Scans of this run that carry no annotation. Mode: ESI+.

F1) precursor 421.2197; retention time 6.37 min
99.1021 3
132.9833 3
133.9075 4
142.1814 3
146.8657 2
179.1638 4
199.1849 3
246.0184 3
277.2383 3
284.7676 3
321.2928 3
322.3067 4
325.2503 4
327.2525 5
332.2250 3
339.2041 3
340.2275 3
340.3780 4
341.2658 100
342.2677 19
343.2693 6
351.6798 3
359.2062 3
360.1497 3
404.7559 3
418.3734 4
419.3387 3
421.2253 26

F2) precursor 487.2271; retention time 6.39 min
130.9055 6
142.9381 11
185.1319 5
231.1275 4
239.1535 5
247.9233 5
258.1927 4
258.9991 5
277.7557 4
294.0543 4
336.3260 5
339.2374 4
345.1793 6
347.1936 4
361.2462 5
365.1527 4
367.1443 8
371.2435 4
407.2762 4
432.0884 5
443.1979 5
445.1501 4
450.7947 6
462.4253 4
467.3470 5
476.2083 6
485.2317 4
487.2316 100

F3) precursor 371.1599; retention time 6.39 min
109.1036 26
185.0317 17
227.0641 23
237.2212 16
245.1111 17
282.2781 16
283.2630 33
284.2635 22
310.2804 19
310.3043 19
312.2928 19
312.3280 23
326.1413 22
327.2168 16
328.2031 16
329.1817 17
333.1328 26
346.2140 23
346.3450 26
347.2196 18
353.2456 18
359.2160 23
360.9928 21
369.1519 18
369.1911 19
369.2547 34
369.3584 17
371.1615 100

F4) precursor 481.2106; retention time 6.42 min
107.9673 27
142.9419 24
154.0567 22
164.1389 21
191.1231 25
200.0511 24
223.1346 23
225.1508 22
241.1392 29
242.9318 22
243.1707 23
244.9241 24
261.1623 30
283.2635 32
288.1968 24
294.2187 29
333.2853 22
348.2252 21
357.2102 28
401.2569 39
402.0182 22
423.1991 21
440.1510 24
447.1597 26
447.3701 22
471.5510 23
479.3271 23
481.2154 100

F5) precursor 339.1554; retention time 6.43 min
142.9419 32
144.8635 7
202.8898 11
209.1510 17
211.8419 4
213.1707 8
238.1168 9
255.1062 8
282.0171 10
293.2082 8
295.1914 12
301.1571 12
302.1456 3
322.1173 13
324.3283 9
325.2502 10
337.1327 7
337.2094 11
339.1580 100

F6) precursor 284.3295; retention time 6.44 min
87.0957 13
114.1280 10
137.0064 14
156.0713 9
156.9926 12
166.0796 15
187.1708 10
189.7937 14
191.1807 12
251.7543 6
265.2495 13
284.3311 100

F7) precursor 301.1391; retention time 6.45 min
101.0931 85
109.9949 43
117.9826 74
122.9934 76
171.0117 56
202.8671 61
211.1387 70
220.0979 70
229.0323 78
241.2124 76
245.0797 91
257.0170 74
257.2372 59
258.2662 68
272.2573 41
274.0993 78
282.3213 41
285.1842 91
286.1698 67
299.1574 43
299.2434 100

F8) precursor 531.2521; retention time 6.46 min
111.9213 6
144.9330 7
152.0427 6
155.1033 9
201.1418 5
237.0708 6
283.2684 7
301.1399 7
341.9845 6
346.7003 5
347.1933 6
351.2060 6
363.2534 7
371.6574 8
411.3073 6
412.3019 5
421.3176 6
421.9756 6
427.3148 5
443.5098 6
449.1817 5
451.3100 6
452.2871 6
460.3345 5
469.1423 6
521.4080 5
523.3275 6
531.2564 100

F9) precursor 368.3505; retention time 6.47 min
143.1298 48
169.0784 23
171.0091 38
181.1378 28
195.0692 27
213.0516 18
217.1817 26
221.8077 19
225.7612 34
239.1283 62
256.1085 21
258.1445 30
277.1588 28
283.2751 22
285.1237 22
301.1399 17
320.0847 25
327.2022 68
328.2082 30
329.1887 26
330.1968 28
333.1434 15
343.2410 29
347.2082 30
362.9387 20
366.1399 22
366.2865 31
368.3504 100

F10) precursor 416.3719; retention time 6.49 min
94.8845 5
136.9203 5
144.1506 5
146.0949 4
220.9460 6
234.8331 5
246.9244 5
254.0457 5
255.7964 5
286.9209 5
291.7141 5
295.1949 5
297.2790 40
298.2848 12
299.2881 8
300.2874 5
303.0110 4
303.9298 5
311.2207 4
331.0363 5
333.1500 6
351.1612 4
352.1501 5
357.2400 4
370.1664 4
414.3694 5
414.7705 5
416.3716 100

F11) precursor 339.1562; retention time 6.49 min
117.8939 17
133.9834 29
141.1628 23
142.9410 23
159.8556 11
165.1295 19
170.0164 18
170.1929 18
234.9734 23
237.2087 21
292.8948 13
296.2249 14
298.2390 21
301.1376 90
337.2058 16
337.2314 9
339.1582 100

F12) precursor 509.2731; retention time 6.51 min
115.9615 8
199.9749 6
208.1621 6
209.0416 7
225.1755 6
239.1405 8
242.8292 7
270.7849 8
338.2774 6
339.1491 13
347.1339 8
369.9175 7
371.1703 6
378.3011 6
378.8045 7
395.2867 6
409.2163 7
409.3572 8
427.4260 6
428.8838 6
429.3167 100
430.3213 23
431.3277 10
439.1741 8
463.2596 6
472.3028 6
485.9591 8
507.3090 13

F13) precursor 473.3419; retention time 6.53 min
148.0885 26
149.0612 25
150.9795 22
180.1053 19
252.8670 17
270.9715 30
273.1281 18
295.2495 28
301.1432 23
361.0113 23
382.7694 35
387.8321 21
392.1355 23
401.0407 25
407.8485 19
408.1476 27
411.7685 29
416.1983 19
435.9395 21
436.2637 33
447.1928 20
454.2741 29
457.3545 24
466.8904 19
468.5690 23
470.1945 28
470.9931 18
473.3423 100

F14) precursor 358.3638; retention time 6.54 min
173.0973 19
187.1081 15
247.2340 7
259.0565 13
272.7434 10
298.2354 16
301.1498 16
319.2199 8
356.2484 14
356.3559 22
358.3644 100

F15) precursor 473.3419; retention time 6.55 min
196.1241 44
199.1204 36
203.1139 36
203.9997 35
229.1107 42
244.0590 36
278.8246 34
287.1672 31
289.9712 31
290.7090 31
297.2741 44
299.1747 42
321.2002 31
324.1817 31
358.9273 37
367.1365 31
389.1700 36
390.3841 37
395.2830 31
411.2238 31
429.1148 32
441.7681 32
454.2617 32
457.3250 36
462.2538 44
470.2552 35
470.3631 45
473.3473 100

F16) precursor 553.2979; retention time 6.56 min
131.0740 7
143.1013 12
156.0764 8
185.8663 8
223.1049 10
227.0579 8
229.9398 8
264.9937 8
271.2764 8
303.8918 9
330.1788 12
337.7251 9
427.9119 9
442.1782 8
447.3321 8
453.3587 9
473.3443 100
474.3448 29
516.9055 10
519.3335 10
528.7502 8
531.2334 8
533.3409 9
539.4757 11
542.6235 15
550.6871 13
551.2197 11
551.3447 25

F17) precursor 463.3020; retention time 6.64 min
109.1075 4
159.1217 7
215.0985 4
221.1324 7
233.1315 8
237.7792 6
243.1519 4
330.9639 4
337.1802 8
345.2344 4
365.1409 6
369.7339 6
371.0860 4
377.1901 6
379.1610 6
385.3140 7
387.7264 6
399.1779 4
401.1126 5
421.2931 5
424.7816 7
435.1962 5
447.3445 5
448.3089 6
460.1893 5
461.1162 4
461.2829 4
463.3030 100

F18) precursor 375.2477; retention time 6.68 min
113.1373 10
136.9203 7
142.0296 8
221.8374 10
243.2792 6
260.1725 2
274.1587 8
292.9222 8
308.9710 4
312.2926 6
328.8783 3
330.6527 6
333.2307 7
334.9185 8
342.0581 5
345.2050 10
347.2935 10
361.9234 6
369.1297 2
371.2395 5
372.2256 6
372.3561 8
373.3514 9
375.2491 100

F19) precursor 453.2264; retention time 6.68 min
121.0983 22
143.9381 27
177.1319 35
248.9771 19
283.1714 22
303.1117 18
323.2328 28
333.1399 24
350.3414 44
371.1628 15
374.1709 29
377.0057 16
391.2102 18
395.0219 24
402.2615 44
402.7566 31
403.3000 35
411.2400 20
413.1834 46
413.2603 16
415.1559 28
438.1699 24
450.2200 29
450.7184 27
450.7733 25
451.2350 26
451.2986 22
453.2264 100

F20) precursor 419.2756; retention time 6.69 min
91.0586 7
115.0504 9
122.0726 8
127.0341 8
132.1035 6
190.1283 8
202.0969 11
227.2378 5
229.0444 6
247.2592 9
258.1253 7
265.1556 8
283.2517 6
292.1222 8
298.2940 7
311.2875 7
313.3012 7
354.0013 7
363.2458 6
379.9364 7
380.2391 10
390.3132 6
416.3737 15
417.0759 10
417.2670 6
417.3036 6
417.3774 42
419.2737 100

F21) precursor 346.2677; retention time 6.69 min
117.0527 20
194.1309 27
243.1643 13
283.2718 20
307.2697 15
310.9330 20
319.1596 11
346.2720 100

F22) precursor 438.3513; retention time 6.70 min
75.9009 8
132.1035 12
135.0036 17
141.9656 13
154.0393 17
155.1156 10
211.1040 23
211.1676 4
229.0685 15
241.1575 9
243.7574 9
280.8386 8
282.9771 16
291.2283 12
303.8431 5
305.1697 4
308.1459 16
331.1812 20
337.1583 8
346.0336 12
354.1885 10
366.0542 13
384.3052 7
396.2212 10
397.2241 13
431.6869 13
436.4717 5
438.3520 100

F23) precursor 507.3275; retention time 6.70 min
98.0332 9
102.0779 13
111.0451 7
142.0557 8
145.1080 9
198.1583 7
199.1484 8
215.0963 9
227.0219 7
231.8358 8
259.0822 7
279.2134 7
307.1894 8
309.2753 8
392.1830 7
397.3034 10
426.1352 8
435.2336 7
445.8053 9
465.1507 9
475.3179 9
479.8062 7
480.8748 8
502.8803 9
504.4155 9
504.4452 8
505.4453 7
507.3287 100

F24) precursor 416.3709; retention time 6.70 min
132.1034 19
135.0105 7
150.1091 6
165.0860 7
195.8120 7
212.1231 7
223.9945 7
227.1268 9
274.0433 6
279.0405 8
283.2603 8
302.2702 9
311.2905 39
312.2952 7
351.1613 5
351.2582 6
357.9513 11
358.2149 9
366.8504 8
376.8279 7
398.3751 6
399.3370 10
413.9077 8
414.1791 9
414.2763 9
414.3411 6
414.6733 7
416.3708 100

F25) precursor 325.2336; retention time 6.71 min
90.0284 10
167.1841 12
190.0815 14
194.9745 6
199.0247 8
200.0311 7
201.1839 8
225.9435 5
247.2496 9
259.1589 6
263.2791 8
265.1428 9
269.1595 7
272.9405 7
277.2083 9
277.3176 9
279.9519 10
281.9634 9
283.2615 7
285.2816 20
286.2792 16
289.2041 7
308.2679 6
317.9340 6
318.1789 8
323.2325 8
325.2339 100

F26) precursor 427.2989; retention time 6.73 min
131.0761 16
161.1287 18
171.1078 15
173.0187 15
214.0751 15
243.0555 15
243.1486 15
248.9925 18
265.2461 20
267.2627 17
292.9116 18
295.2186 18
311.2937 26
312.3063 17
322.3063 17
324.3332 15
343.1518 13
347.3265 14
361.9495 13
373.3010 18
376.2328 22
385.1832 10
386.1798 18
388.2279 13
424.2799 17
424.7715 77
425.3587 16
427.2977 100

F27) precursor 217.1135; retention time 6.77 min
79.9747 90
128.0769 86
133.0590 100
134.0480 84
175.1088 47
205.0983 80

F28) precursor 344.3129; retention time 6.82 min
106.0876 100
107.0840 17
175.9394 28
189.7937 14
218.1918 18
240.2498 22
259.1559 20
275.9277 16
279.2102 3
282.2846 20
283.2625 26
310.0774 14
312.0675 18
342.2127 12
342.3784 23
344.3176 85

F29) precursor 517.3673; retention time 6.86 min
106.0465 5
117.0721 4
127.1462 4
178.0627 4
258.0133 3
265.1620 4
270.9781 4
283.2676 3
284.2740 5
290.1797 4
299.0574 3
305.8305 6
315.0063 4
383.1827 9
426.8542 4
453.3033 5
456.3336 4
456.9120 4
475.3264 3
479.9324 4
483.3084 4
484.2496 4
495.2998 3
499.3651 4
514.8123 4
515.3615 5
517.3691 100

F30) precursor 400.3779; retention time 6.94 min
92.0659 8
97.1033 7
111.1248 8
149.0223 5
186.8279 7
219.0921 8
234.1809 10
234.2205 5
253.8775 5
281.2455 7
282.2610 8
309.2752 5
311.2909 24
312.2939 7
325.1891 7
327.9259 6
338.3432 8
339.2333 6
339.2700 6
348.2434 8
352.1127 6
357.6952 6
358.1620 7
362.9954 6
372.6555 8
377.1021 8
383.3264 6
400.3774 100

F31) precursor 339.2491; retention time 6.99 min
131.9640 68
171.0194 43
222.9651 52
239.2082 53
251.0790 59
257.1126 37
274.1157 31
293.2074 44
294.2211 21
300.2736 48
300.8532 22
337.1217 42
337.1582 35
339.2498 100

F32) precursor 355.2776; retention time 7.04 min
93.9949 14
121.1113 18
131.0875 17
137.1275 12
148.1199 18
155.1453 20
163.1432 15
209.1537 19
245.2322 17
263.2517 14
288.9165 15
293.8149 13
294.1288 13
297.1880 12
298.1529 22
313.1510 7
313.2813 17
319.2981 16
328.1745 8
331.2932 15
332.1921 12
333.3066 9
338.2675 18
338.3467 13
352.7066 7
353.2851 9
353.3498 8
355.2805 100

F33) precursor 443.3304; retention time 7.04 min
123.9065 23
133.0911 20
135.0012 18
159.0689 25
177.1099 22
245.2260 17
254.1439 19
272.2637 21
291.1500 17
315.0061 13
319.1878 13
324.0452 18
330.1459 23
346.2629 17
367.1208 13
377.2643 13
384.7615 12
387.0916 18
401.2120 13
404.1512 15
440.3299 15
440.3633 18
441.1697 20
441.2115 15
441.2636 24
441.3202 21
441.7635 21
443.3358 100

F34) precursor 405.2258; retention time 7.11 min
166.1617 12
172.1456 7
189.0405 13
229.1136 11
234.1779 9
259.0886 7
270.9945 10
304.2942 9
313.2751 12
314.2827 7
319.8391 8
323.0145 9
325.2695 100
326.0332 5
326.2755 30
327.2417 4
327.2741 7
332.1779 11
360.0629 8
387.3095 10
388.3223 5
403.1160 10
403.2518 11
403.4117 10
405.2208 6

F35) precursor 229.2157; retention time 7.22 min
110.1159 23
117.0958 19
123.1192 31
126.0535 20
128.9545 25
147.9263 34
148.9859 25
149.1341 25
158.9536 21
161.1591 5
163.1560 30
169.0705 24
171.1444 13
186.9585 30
191.1807 18
197.1063 53
209.1912 17
211.1155 20
215.1248 26
227.1447 23
227.2347 17
229.2163 100

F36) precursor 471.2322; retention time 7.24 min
134.9966 5
142.9370 6
143.0726 2
172.1482 4
203.9996 7
253.9821 3
295.3281 6
304.9471 5
311.8346 8
314.9144 8
323.2004 5
326.9500 5
328.7445 8
330.7610 5
331.1810 4
334.2629 7
347.2451 5
359.4135 4
391.2729 3
397.7595 5
403.1358 3
413.2438 3
453.3202 4
469.3188 5
469.3779 11
469.4611 8
471.2339 100

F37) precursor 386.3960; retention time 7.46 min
105.1039 4
133.1003 13
146.9742 9
149.1268 10
150.0103 16
167.1765 12
200.8849 11
215.0489 13
292.7960 12
338.3534 12
338.3801 11
341.0575 7
342.2494 4
347.8759 10
352.3145 11
352.3929 12
353.2003 9
357.2211 12
365.6963 10
368.3885 77
369.3955 14
369.7874 4
370.3882 10
373.1167 5
386.3981 100

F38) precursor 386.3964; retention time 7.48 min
96.0902 19
118.9964 13
182.9503 13
198.0491 15
231.1485 17
308.2263 9
313.8172 5
317.9804 11
326.6876 14
329.9619 14
338.3759 24
342.3232 14
345.1975 19
366.3704 15
367.3347 10
367.3767 14
368.3882 27
369.3921 28
384.0907 10
384.2701 15
386.3970 100

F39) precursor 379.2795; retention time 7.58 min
149.0103 16
191.1093 14
221.1502 13
248.2428 20
250.0931 11
271.1519 3
289.2484 12
296.2045 12
298.1944 6
318.0514 8
325.0637 19
340.1652 9
341.1826 7
356.3792 15
377.1796 16
377.2955 10
379.2769 100

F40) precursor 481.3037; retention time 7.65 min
177.1121 7
199.1232 6
203.7923 8
225.0860 6
267.2695 5
283.2667 7
283.7443 5
298.1876 6
350.2967 4
365.3427 5
391.8718 5
404.3077 5
421.2401 7
425.2861 5
432.8745 5
436.3103 5
438.1115 5
470.8164 6
474.8409 5
478.3688 6
479.1962 6
479.2787 9
479.4227 5
479.7714 7
481.3033 100

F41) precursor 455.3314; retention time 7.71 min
107.9673 5
115.1423 5
188.1033 8
191.8970 5
297.2262 5
318.1616 4
331.0510 4
352.3596 4
386.4776 4
395.3504 4
398.1371 4
423.4529 4
423.7888 6
425.3634 6
426.7971 4
428.8841 3
437.3372 5
441.0031 5
442.7057 6
451.2088 5
452.2874 4
452.7446 4
453.0199 5
453.1173 6
453.2232 6
453.3132 4
453.3505 4
455.3332 100

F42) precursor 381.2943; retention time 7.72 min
111.0347 35
215.0520 20
241.0866 32
243.9347 32
255.9909 46
263.1439 37
272.0605 28
295.1985 24
303.1187 29
313.2289 34
314.2053 25
314.9995 32
321.2110 43
330.0885 36
335.2938 31
338.9478 43
340.1653 26
341.9331 11
379.2039 24
379.2814 42
381.2944 100

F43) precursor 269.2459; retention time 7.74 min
123.1238 57
135.1217 48
139.1158 100
149.1344 42
153.1689 49
163.1588 46
177.1612 40
181.1603 42
191.9936 33
195.1751 45
209.2203 39
229.9038 26
233.2229 42
251.2287 37
252.2412 20
253.1745 42
267.1396 19
267.1656 28

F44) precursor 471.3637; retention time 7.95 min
155.0984 24
200.9443 14
215.1891 28
233.9405 14
240.8580 22
257.8281 27
274.0599 17
290.2647 28
303.0667 20
309.1985 9
324.2570 23
337.2498 15
338.9697 14
340.2203 20
363.3598 9
397.2361 20
403.1441 16
406.3151 10
411.1068 26
431.9931 15
447.3868 14
452.3169 16
454.3508 21
463.4013 15
468.3239 14
469.3175 18
469.3863 16
471.3650 100

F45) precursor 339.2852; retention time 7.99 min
125.0524 16
171.0196 12
171.7986 19
171.8586 3
216.2707 13
223.2060 15
224.8771 13
297.0855 13
303.8086 12
321.1931 15
325.1320 20
326.0657 12
334.2997 5
339.2852 100

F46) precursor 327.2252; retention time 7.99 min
108.0872 5
113.0992 5
161.1340 10
163.0088 8
195.1805 15
199.1513 5
213.1040 12
225.0771 17
247.2468 13
249.0462 10
265.2562 14
270.8506 10
284.2609 10
285.2819 25
286.2755 13
286.2827 5
286.2964 10
322.3498 8
327.2257 100

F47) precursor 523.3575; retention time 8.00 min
100.9692 6
162.8996 6
203.1764 7
206.0487 5
211.0985 5
215.0580 5
218.9570 5
221.1327 6
226.9502 6
245.0676 6
270.2386 6
299.0992 5
337.7217 5
414.1188 4
422.8431 5
447.2146 7
449.0557 4
463.7144 5
466.2721 6
490.5551 8
499.2947 7
499.3303 6
507.3581 5
508.7577 6
521.1906 5
521.3276 10
521.3669 5
523.3589 100

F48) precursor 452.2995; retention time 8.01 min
137.0066 5
179.9187 5
197.1261 5
240.0280 5
315.0067 9
333.1801 5
340.7053 8
362.8443 6
365.9404 4
366.2336 5
368.2206 7
381.3113 6
382.2956 8
390.6990 6
396.3128 6
409.1565 4
410.2884 5
419.3026 4
441.7989 7
441.9777 6
448.3264 4
449.1358 7
449.2075 7
450.2330 5
450.3310 6
450.3851 5
450.5390 4
452.3011 100

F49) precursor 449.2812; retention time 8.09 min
131.0854 34
239.1408 6
329.2539 21
333.2018 18
379.3319 19
381.3004 100
382.3028 55
382.7777 5
383.1906 29
383.2997 13
385.3635 8
403.2762 21
429.2388 21
447.2987 17
447.3557 19

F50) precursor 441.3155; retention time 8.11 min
117.0851 29
119.0963 32
133.0889 52
135.0013 32
226.9500 25
234.1354 21
241.1515 33
241.1731 32
295.0891 43
313.2148 34
323.2293 32
325.9794 39
331.1777 48
341.7160 6
371.2625 23
383.2060 41
395.2672 40
397.2520 21
421.3546 39
421.3995 30
423.3259 25
438.2366 29
439.1745 23
439.2162 38
439.2829 20
439.3121 9
439.3580 39
441.3102 100

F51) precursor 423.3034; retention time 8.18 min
177.1611 56
189.1637 59
224.9667 56
266.2132 58
270.9748 58
288.9161 80
296.9003 55
355.3319 56
385.2404 84
405.3088 42
421.2075 100
421.3461 55
421.7836 63

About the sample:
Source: Homo sapiens
Mass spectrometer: maXis
Material: skin swab
Clinical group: healthy
Extract: ethanol-water (1:1)
Method: electrospray ionization (positive), C18 reverse phase, maXis Impact
Study: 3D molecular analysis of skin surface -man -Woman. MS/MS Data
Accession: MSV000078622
